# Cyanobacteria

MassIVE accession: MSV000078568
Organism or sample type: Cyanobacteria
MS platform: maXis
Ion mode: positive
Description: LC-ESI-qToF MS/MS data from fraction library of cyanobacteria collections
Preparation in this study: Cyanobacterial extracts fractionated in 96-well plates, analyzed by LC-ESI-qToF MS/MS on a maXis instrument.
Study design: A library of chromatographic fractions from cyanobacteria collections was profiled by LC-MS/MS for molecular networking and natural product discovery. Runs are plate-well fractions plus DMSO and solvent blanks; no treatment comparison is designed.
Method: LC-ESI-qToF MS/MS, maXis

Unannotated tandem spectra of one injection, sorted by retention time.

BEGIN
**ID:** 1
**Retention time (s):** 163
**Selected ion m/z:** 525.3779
peak 193.0842 100
peak 137.0277 75
peak 445.0012 74
peak 490.4788 74
peak 401.2374 72
peak 415.2600 72
peak 321.1136 67
peak 189.0384 66
peak 238.9918 66
peak 284.1045 66
peak 498.9940 66
peak 231.1002 64
peak 261.1349 61
peak 399.2549 59
peak 392.6980 57
peak 521.6222 39
END

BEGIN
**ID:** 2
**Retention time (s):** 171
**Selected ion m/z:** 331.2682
peak 303.0816 100
peak 329.1025 100
peak 182.9540 93
peak 202.8907 88
peak 247.8761 84
peak 97.9903 81
peak 216.9166 81
peak 149.0159 76
peak 194.0166 74
peak 230.9544 74
peak 266.9118 74
peak 274.9126 74
peak 189.9336 72
peak 275.1205 71
peak 313.8977 71
peak 252.0317 69
peak 310.8978 69
peak 329.1849 53
END

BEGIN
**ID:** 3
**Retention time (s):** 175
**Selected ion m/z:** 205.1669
peak 178.1191 100
peak 179.1256 24
peak 194.9768 15
peak 173.0816 13
peak 189.1748 13
peak 203.1062 13
peak 174.0909 12
peak 177.1232 12
peak 145.9294 12
peak 191.9408 12
peak 156.9723 12
peak 182.1959 12
peak 139.1106 11
peak 71.0110 11
peak 180.9277 11
peak 144.0006 10
peak 161.1077 10
peak 166.0036 9
peak 149.1179 9
peak 169.9519 9
END

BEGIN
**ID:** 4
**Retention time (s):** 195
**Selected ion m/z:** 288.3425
peak 120.1020 100
peak 286.3104 100
peak 273.2170 71
peak 221.0364 66
peak 226.2527 45
peak 262.9577 44
peak 191.9193 43
peak 286.1906 42
peak 156.1042 38
peak 195.1692 38
peak 232.9246 35
peak 263.1319 35
peak 286.2680 34
peak 220.9313 33
END

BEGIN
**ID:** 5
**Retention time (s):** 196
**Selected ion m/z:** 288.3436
peak 144.1047 100
peak 286.3140 90
peak 273.2265 73
peak 272.0301 71
peak 244.2835 62
peak 136.0701 58
peak 246.1292 58
peak 159.0765 55
peak 109.1012 52
peak 220.9362 52
peak 221.9364 49
peak 253.1931 49
peak 226.2524 47
peak 160.1370 46
peak 230.9604 46
peak 242.2384 46
peak 102.0867 45
peak 116.1040 45
peak 152.9430 45
peak 118.0807 44
peak 209.0851 44
peak 228.8457 42
peak 243.8359 42
peak 286.2576 42
peak 136.9792 40
peak 157.0975 40
END

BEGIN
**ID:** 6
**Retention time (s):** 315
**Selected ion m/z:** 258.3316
peak 256.2608 100
peak 256.2995 60
peak 190.9940 50
peak 237.9371 45
peak 127.0813 44
peak 195.9230 44
peak 169.1209 41
peak 128.9564 37
peak 187.7984 34
peak 200.9485 34
peak 218.0083 34
peak 213.9408 33
peak 218.9759 33
peak 240.2754 32
peak 207.1732 30
peak 238.2502 29
peak 256.1322 28
END

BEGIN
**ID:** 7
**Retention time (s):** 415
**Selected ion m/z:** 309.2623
peak 204.0327 100
peak 261.9138 75
peak 158.9465 69
peak 307.1446 66
peak 266.1493 61
peak 221.1493 60
peak 286.8581 58
peak 109.0995 54
peak 149.0230 54
END

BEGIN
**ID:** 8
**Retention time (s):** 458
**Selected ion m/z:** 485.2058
peak 301.2255 100
peak 452.7654 92
peak 210.9061 87
peak 408.7046 75
peak 437.2023 75
peak 483.2701 69
peak 220.9312 67
peak 311.1447 67
peak 482.9708 67
peak 424.1744 66
peak 205.0809 61
peak 416.0423 61
peak 482.2626 57
END

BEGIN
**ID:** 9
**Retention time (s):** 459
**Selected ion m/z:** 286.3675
peak 158.9619 100
peak 220.9316 56
peak 206.1193 53
peak 284.3318 52
peak 145.1041 48
peak 199.9472 43
peak 119.0462 41
peak 284.1688 39
peak 222.8963 39
peak 109.9793 38
peak 284.2934 38
peak 265.8999 36
peak 229.2296 34
peak 162.0125 33
END

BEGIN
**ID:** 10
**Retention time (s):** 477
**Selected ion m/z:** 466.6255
peak 267.0325 100
peak 464.2708 100
peak 354.1580 89
peak 395.9873 85
peak 362.9442 73
peak 214.2531 71
peak 463.7784 71
peak 353.8735 67
END

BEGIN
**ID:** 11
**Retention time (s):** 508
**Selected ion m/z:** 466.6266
peak 463.7718 100
peak 463.2849 80
peak 242.2827 65
peak 354.8971 65
peak 424.2721 65
peak 211.1977 64
peak 464.2641 64
peak 326.0492 59
peak 374.7222 59
peak 212.1531 58
peak 386.1788 58
peak 221.9731 53
peak 386.2179 53
END

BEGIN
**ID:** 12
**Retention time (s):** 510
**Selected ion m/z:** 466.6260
peak 464.3026 100
peak 165.0121 87
peak 463.7734 77
peak 246.8664 75
peak 332.9440 73
peak 188.0642 72
peak 283.1732 68
peak 304.9037 68
peak 327.9345 68
peak 184.9879 65
peak 226.9545 65
peak 265.9807 65
peak 281.9218 63
peak 444.2148 63
peak 461.9646 63
peak 443.2306 62
peak 158.9640 60
peak 186.0802 60
peak 375.8439 60
peak 363.2864 58
peak 463.3094 53
END

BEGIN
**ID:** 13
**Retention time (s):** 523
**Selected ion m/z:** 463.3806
peak 451.2342 100
peak 461.2899 86
peak 309.2990 78
peak 446.1764 76
peak 171.0680 75
peak 461.3326 73
peak 191.1543 70
peak 202.0847 70
peak 461.2156 68
peak 373.2114 67
peak 460.3033 67
peak 158.9596 65
peak 393.2150 63
peak 327.9232 62
peak 329.2491 62
peak 407.2382 60
peak 293.1149 59
peak 242.2912 56
END

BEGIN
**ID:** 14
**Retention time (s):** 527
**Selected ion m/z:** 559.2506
peak 288.9193 100
peak 356.9174 72
peak 232.9849 58
peak 336.9435 55
peak 336.0383 51
peak 459.8329 48
peak 374.1069 47
peak 178.1320 45
peak 429.1223 44
peak 556.2938 44
peak 132.9878 43
peak 158.9568 43
peak 541.8058 43
peak 306.8955 42
peak 359.0633 42
peak 424.8962 42
peak 556.4440 42
peak 371.2567 41
peak 469.2850 41
peak 529.3936 41
peak 557.3690 41
peak 538.8850 40
END

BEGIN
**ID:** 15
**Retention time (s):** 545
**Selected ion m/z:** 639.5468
peak 226.9511 100
peak 619.6201 81
peak 637.3860 64
peak 278.2838 39
peak 569.3170 35
peak 430.9070 31
peak 618.6143 28
peak 507.3496 21
peak 264.2807 21
peak 418.8868 21
peak 425.8916 21
peak 447.9373 19
peak 568.8839 19
peak 215.1442 18
peak 437.1715 18
peak 569.3834 18
peak 371.8580 17
peak 617.8391 17
peak 273.1819 17
peak 364.9189 17
peak 399.8818 17
peak 540.7515 17
peak 639.5388 17
peak 296.2253 17
peak 441.9104 17
peak 595.2076 17
peak 216.9159 16
peak 294.9365 16
peak 425.7974 16
peak 431.9139 16
peak 178.1714 16
peak 274.1529 16
peak 345.2477 16
peak 433.1702 16
peak 440.9531 16
peak 507.9279 16
END

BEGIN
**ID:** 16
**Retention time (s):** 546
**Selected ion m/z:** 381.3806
peak 379.1942 100
peak 209.1654 52
peak 379.3351 50
peak 298.1393 48
peak 340.2635 47
peak 379.3002 47
peak 193.0564 45
peak 226.9467 44
peak 341.2295 44
peak 231.0961 38
peak 298.0809 37
END

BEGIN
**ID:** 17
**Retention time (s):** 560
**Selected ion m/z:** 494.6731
peak 288.9214 100
peak 492.3047 92
peak 492.5465 60
peak 211.1359 58
peak 288.8682 46
peak 449.8015 44
peak 426.7924 42
peak 226.9542 41
peak 456.9530 39
peak 383.8758 38
peak 455.1412 37
peak 158.9615 36
peak 220.9355 36
peak 437.2224 36
peak 491.3356 36
peak 312.9871 35
peak 356.9136 35
peak 378.8245 35
peak 437.2556 35
peak 458.9500 35
peak 209.1165 34
peak 491.2773 30
peak 362.9239 28
END

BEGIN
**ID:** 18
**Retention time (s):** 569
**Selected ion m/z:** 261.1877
peak 259.0849 100
peak 259.2753 99
peak 146.0975 51
peak 259.1183 43
peak 156.9861 38
END

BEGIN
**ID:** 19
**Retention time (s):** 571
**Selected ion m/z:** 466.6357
peak 464.2981 100
peak 463.7641 87
peak 455.3540 75
peak 226.9573 72
peak 442.3035 72
peak 133.0953 69
peak 155.1406 66
peak 242.2962 64
peak 375.8706 63
peak 419.2044 63
peak 420.7865 60
peak 261.1041 58
peak 426.2079 58
peak 464.3999 58
peak 314.8972 55
peak 265.9585 54
peak 447.8066 54
peak 329.2260 52
END

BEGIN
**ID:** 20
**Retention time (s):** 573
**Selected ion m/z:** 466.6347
peak 463.7722 100
peak 402.0052 78
peak 265.9607 75
peak 464.2990 73
peak 226.9496 68
peak 113.0593 61
peak 462.3140 61
peak 141.9637 59
peak 155.1463 59
peak 215.1269 58
peak 275.1586 58
peak 214.2549 57
peak 365.2648 56
peak 447.2678 56
peak 463.6755 54
peak 463.2596 53
peak 151.0765 51
peak 427.2848 51
peak 242.2935 49
peak 277.7921 49
peak 463.2000 49
peak 371.7926 48
peak 430.9078 48
peak 180.0060 47
peak 283.8237 47
peak 372.7601 47
peak 463.3087 44
peak 381.0575 43
peak 332.8226 38
END

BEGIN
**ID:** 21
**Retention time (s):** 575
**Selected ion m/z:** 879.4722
peak 471.1068 100
peak 473.1021 79
peak 472.1112 26
peak 172.1153 21
peak 474.1104 17
peak 475.1033 10
peak 226.9519 8
peak 286.0326 8
peak 476.0984 6
peak 116.0526 5
peak 268.0381 5
peak 262.8793 4
peak 355.1341 4
peak 469.3022 4
peak 128.1474 4
peak 173.1225 4
peak 596.7730 4
peak 200.9517 4
peak 174.9357 3
peak 609.8120 3
peak 287.0415 3
peak 288.0313 3
peak 472.1903 3
peak 242.9183 3
peak 469.3421 3
peak 359.9234 3
peak 426.2008 3
peak 314.9651 3
peak 430.9006 3
peak 560.8882 3
peak 734.7435 3
peak 840.7464 3
peak 267.0444 3
peak 370.0576 3
peak 386.9148 3
peak 469.9878 3
END

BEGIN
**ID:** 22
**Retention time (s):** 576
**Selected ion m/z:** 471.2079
peak 172.1144 100
peak 469.2913 51
peak 116.0511 51
peak 468.5448 26
peak 173.1205 21
peak 259.1244 16
peak 469.3749 16
peak 270.9995 14
peak 128.1405 13
peak 219.1613 13
peak 265.9669 13
peak 95.0871 13
peak 469.4955 12
peak 205.9863 12
peak 438.4375 12
peak 285.8188 11
peak 226.9534 11
peak 270.0275 11
peak 272.1406 11
peak 448.1524 11
peak 129.1402 10
peak 208.0735 10
peak 280.9352 10
peak 288.0320 10
peak 413.2740 10
peak 181.1613 10
peak 318.0088 10
peak 118.0472 10
peak 268.0291 10
peak 468.2245 10
peak 174.1149 9
peak 469.5330 9
peak 232.8844 9
peak 328.8979 9
peak 227.0159 9
peak 243.0404 9
END

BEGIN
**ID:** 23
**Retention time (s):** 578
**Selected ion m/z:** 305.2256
peak 303.1350 100
peak 227.8860 94
peak 303.2127 71
peak 225.9139 70
peak 303.0898 67
peak 238.9107 63
peak 303.1096 62
peak 260.8889 57
END

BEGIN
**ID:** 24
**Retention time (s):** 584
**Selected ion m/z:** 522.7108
peak 184.8902 100
peak 521.2002 89
peak 122.0960 85
peak 270.3185 76
peak 388.8466 76
peak 485.7808 71
peak 227.1240 65
peak 235.1645 65
peak 388.0583 65
peak 391.0312 65
peak 519.5327 65
peak 520.5742 65
peak 320.8791 64
peak 456.2769 64
peak 477.1928 64
peak 518.7170 64
peak 455.3097 56
peak 519.3445 45
END

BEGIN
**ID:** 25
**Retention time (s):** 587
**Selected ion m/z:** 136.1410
peak 121.0897 100
peak 122.0881 37
peak 120.0823 30
peak 107.0752 23
peak 133.0843 22
peak 115.9629 19
peak 106.0650 19
peak 108.0679 16
peak 93.0973 16
peak 117.9588 16
END

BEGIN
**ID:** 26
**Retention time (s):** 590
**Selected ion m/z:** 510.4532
peak 508.5808 100
peak 507.3263 27
peak 499.3634 25
peak 507.8066 22
peak 171.1461 20
peak 344.7502 14
peak 373.7229 14
peak 451.8008 14
peak 510.4536 13
peak 226.9837 13
peak 385.3673 12
peak 489.8090 12
peak 507.8731 12
peak 242.2796 12
peak 373.2115 12
peak 376.8722 12
peak 435.2494 12
peak 453.7959 12
peak 166.0898 11
peak 210.1084 11
peak 478.2727 11
peak 495.4693 11
peak 144.0751 11
peak 298.1544 11
peak 374.8855 11
peak 467.1676 11
peak 181.1620 11
peak 368.2884 11
peak 501.3474 11
peak 508.4191 11
peak 128.1409 11
peak 137.1272 11
peak 286.0486 11
peak 216.9145 10
peak 491.3015 10
peak 329.1662 10
END

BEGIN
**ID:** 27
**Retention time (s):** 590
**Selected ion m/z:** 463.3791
peak 226.9543 100
peak 306.8578 68
peak 393.2238 58
peak 311.2915 57
peak 259.1413 52
peak 397.2419 52
peak 118.9530 51
peak 329.2437 51
peak 376.8799 51
peak 231.0911 49
peak 362.9278 48
peak 409.7236 48
peak 460.2778 48
peak 259.9106 47
peak 312.3018 45
END

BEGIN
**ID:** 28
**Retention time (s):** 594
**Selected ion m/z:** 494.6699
peak 492.5461 100
peak 226.9522 59
peak 463.7795 38
peak 463.2783 34
peak 430.9143 31
peak 189.0870 27
peak 362.9341 26
peak 155.1456 26
peak 211.1144 24
peak 492.2670 24
peak 242.2836 24
peak 316.8069 23
peak 239.1471 22
peak 426.2211 22
END

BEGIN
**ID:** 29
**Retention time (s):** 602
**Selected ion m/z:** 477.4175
peak 475.0908 100
peak 255.2020 97
peak 342.9589 95
peak 460.2802 92
peak 293.1267 85
peak 371.1742 85
peak 123.1193 80
peak 469.9093 72
peak 435.2973 66
peak 364.9453 64
peak 170.8192 61
peak 474.3625 61
END

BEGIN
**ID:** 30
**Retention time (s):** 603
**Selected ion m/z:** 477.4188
peak 474.3300 100
peak 272.9511 98
peak 242.2863 90
peak 352.3226 87
peak 202.9524 85
peak 317.2067 85
peak 474.8090 85
peak 109.1053 83
peak 157.0471 83
peak 297.1673 83
peak 333.2127 83
peak 441.7558 77
peak 203.0629 75
peak 135.0458 74
peak 232.9745 74
peak 172.1141 72
peak 242.8069 70
peak 475.3312 51
END

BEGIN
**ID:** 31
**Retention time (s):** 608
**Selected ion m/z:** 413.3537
peak 371.1591 100
peak 411.2441 39
peak 372.1546 36
peak 287.2090 34
peak 129.9862 32
peak 302.1686 32
peak 218.9218 32
peak 335.7856 30
peak 410.2173 29
peak 343.2100 28
peak 362.8084 28
peak 201.2382 28
peak 410.4753 28
peak 301.1353 27
peak 368.9780 27
peak 411.7421 26
peak 278.2462 26
peak 411.2133 25
peak 219.1781 24
peak 411.3528 22
END

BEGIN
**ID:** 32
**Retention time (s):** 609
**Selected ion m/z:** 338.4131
peak 321.3112 100
peak 303.3012 43
peak 135.1169 25
peak 296.2987 24
peak 111.1140 23
peak 114.0868 19
peak 139.1133 19
peak 142.1312 18
peak 184.1642 17
peak 240.2268 16
peak 142.1573 15
peak 205.0498 15
peak 149.1312 15
peak 226.2122 14
peak 109.1054 14
peak 127.1121 14
peak 336.1796 13
peak 254.2398 13
peak 269.2713 13
peak 322.3443 13
peak 111.0783 13
peak 137.1326 13
peak 163.1457 13
peak 165.1538 12
peak 198.1813 12
peak 101.0820 12
peak 191.1802 11
peak 238.2277 11
peak 279.2728 11
peak 268.3260 11
peak 295.1779 11
peak 170.1723 11
peak 193.1994 11
peak 216.8249 11
peak 261.2594 11
peak 128.1056 10
END

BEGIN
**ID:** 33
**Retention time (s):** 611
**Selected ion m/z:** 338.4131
peak 321.3172 100
peak 226.2269 58
peak 184.1721 54
peak 322.3250 45
peak 109.0992 37
peak 303.3000 34
peak 156.1410 32
peak 163.1509 31
peak 327.1985 29
peak 97.0644 28
peak 198.1819 28
peak 148.9725 28
peak 111.1183 26
peak 177.1682 25
peak 191.1749 25
peak 155.1429 24
peak 95.0900 23
peak 222.1488 23
peak 170.1595 23
peak 237.2346 23
peak 321.2279 23
peak 142.1242 22
peak 197.1972 21
peak 218.8750 21
peak 193.2029 20
peak 114.0891 20
peak 210.1938 20
peak 296.3245 20
peak 97.0991 19
peak 149.1355 19
peak 321.3634 19
peak 212.1913 18
peak 213.2236 18
peak 269.2690 18
peak 48.0040 18
peak 132.9844 18
END

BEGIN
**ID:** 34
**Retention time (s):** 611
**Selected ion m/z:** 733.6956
peak 226.9524 100
peak 362.9135 55
peak 135.0090 49
peak 730.4578 48
peak 455.3253 45
peak 595.8066 43
peak 392.2871 42
peak 147.0794 41
peak 399.2260 41
peak 345.1258 40
peak 458.9670 40
peak 731.5695 40
peak 104.1032 39
peak 449.2867 39
peak 528.9177 38
peak 158.9657 37
peak 531.9423 37
peak 329.2375 36
peak 388.3325 35
peak 393.2880 35
peak 227.9545 35
peak 338.8338 35
peak 732.0154 35
peak 448.6627 34
peak 267.1769 33
peak 360.3307 32
peak 634.8836 32
peak 568.8286 31
peak 391.2753 25
peak 430.9123 24
peak 731.4037 22
END

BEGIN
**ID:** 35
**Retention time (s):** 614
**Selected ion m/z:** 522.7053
peak 520.5897 100
peak 456.8272 58
peak 320.8677 49
peak 520.5089 49
peak 179.0615 43
peak 333.2824 43
peak 388.8487 42
peak 520.3682 41
peak 184.8918 36
peak 264.7434 36
peak 271.1136 36
peak 309.1929 36
peak 386.8560 36
peak 455.2697 36
peak 455.8736 35
peak 519.3882 35
peak 129.0512 34
peak 249.1957 34
peak 283.1271 34
peak 322.8707 34
peak 387.2513 34
peak 518.5768 34
peak 520.3282 34
peak 242.2838 33
peak 485.2947 33
peak 519.3273 33
peak 170.1908 32
peak 493.4466 32
peak 520.2865 32
peak 479.1644 31
peak 187.8061 30
peak 520.8494 29
peak 381.2021 29
peak 421.1959 29
peak 177.1127 28
peak 504.7238 28
END

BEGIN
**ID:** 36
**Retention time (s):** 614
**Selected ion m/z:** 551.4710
peak 481.2664 100
peak 549.2860 96
peak 422.8923 93
peak 146.0894 88
peak 512.2571 86
peak 197.2364 82
peak 175.1138 79
peak 316.0178 79
peak 548.3398 79
peak 549.3606 79
peak 484.1163 77
peak 352.9099 75
peak 440.2149 75
peak 219.2139 74
peak 482.2643 74
peak 158.9633 72
peak 456.3793 72
peak 265.9621 68
peak 528.0765 68
peak 329.2481 67
peak 418.9326 67
peak 465.2464 67
peak 488.3283 67
peak 518.3412 67
peak 185.9103 63
peak 242.9315 63
peak 367.2037 63
peak 440.8873 63
peak 478.9379 63
peak 425.2196 61
END

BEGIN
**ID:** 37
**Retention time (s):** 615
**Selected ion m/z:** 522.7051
peak 520.5839 100
peak 485.7857 80
peak 376.7514 73
peak 245.1010 68
peak 158.9658 64
peak 485.3034 59
peak 185.1243 58
peak 347.1324 57
peak 453.2984 57
peak 232.1315 56
peak 129.9865 52
peak 381.1826 51
peak 320.8579 49
peak 165.0081 48
peak 378.9095 48
peak 184.8870 47
peak 520.3134 47
peak 280.2317 43
peak 371.1644 42
peak 453.1628 42
peak 519.3414 42
peak 281.1985 41
peak 439.0217 41
peak 484.0374 41
peak 503.3005 41
peak 519.2885 41
peak 278.1140 40
peak 388.8466 31
END

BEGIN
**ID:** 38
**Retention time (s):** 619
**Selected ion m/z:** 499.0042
peak 226.9517 100
peak 362.9252 19
peak 158.9658 18
peak 430.9052 10
peak 359.1614 7
peak 428.3358 7
peak 157.0002 7
peak 231.0840 7
peak 464.2860 7
peak 128.1375 7
peak 438.2387 7
peak 359.2067 7
peak 360.2822 6
peak 491.2836 6
peak 496.5650 6
peak 291.2333 6
peak 320.8601 6
peak 388.8560 6
peak 495.2210 6
peak 427.2969 6
peak 463.2632 6
peak 485.3346 6
peak 496.3547 6
peak 432.8818 5
peak 497.0204 5
peak 439.2807 5
peak 497.2932 5
peak 199.1358 5
peak 359.1312 5
peak 452.4772 5
peak 296.8904 5
peak 463.3390 5
peak 283.2579 5
peak 497.3747 5
peak 294.9335 4
peak 455.3046 4
END

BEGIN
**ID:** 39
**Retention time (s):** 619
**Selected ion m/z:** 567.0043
peak 362.9258 100
peak 226.9527 90
peak 430.9091 68
peak 158.9634 59
peak 565.3232 40
peak 411.9210 25
peak 294.9419 23
peak 565.3663 22
peak 185.8860 22
peak 551.4016 21
peak 296.9933 19
peak 164.9265 19
peak 184.8863 18
peak 227.9519 18
peak 360.8603 18
peak 345.9068 18
peak 530.3152 18
peak 90.9755 18
peak 421.2249 18
peak 283.3216 17
peak 547.3209 17
peak 548.3361 17
peak 563.3757 17
peak 162.9444 16
peak 403.0205 16
peak 565.2475 16
peak 473.9135 16
peak 535.3170 16
peak 427.2823 15
peak 507.5444 15
peak 296.9453 15
peak 371.2146 15
peak 564.2404 15
peak 226.7848 14
peak 432.9232 14
peak 509.0876 14
END

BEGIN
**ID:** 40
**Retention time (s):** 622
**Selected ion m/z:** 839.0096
peak 226.9513 100
peak 566.8827 30
peak 430.9091 20
peak 634.8704 16
peak 158.9679 15
peak 702.8649 11
peak 270.9772 11
peak 569.9039 10
peak 165.0853 10
peak 599.0530 10
peak 259.9167 9
peak 442.8672 9
peak 368.7928 9
peak 436.9494 9
peak 200.9543 9
peak 484.1967 9
peak 291.2373 8
peak 322.9826 8
peak 371.1695 8
peak 294.8684 8
peak 138.0693 8
peak 770.8203 8
peak 117.0844 8
peak 542.7929 8
peak 725.9075 8
peak 784.8044 8
peak 265.9760 8
peak 524.8413 7
peak 277.1601 7
peak 498.8946 7
peak 600.8270 7
peak 703.9092 7
peak 770.8682 7
peak 772.4895 7
peak 564.9036 7
peak 641.4005 7
END
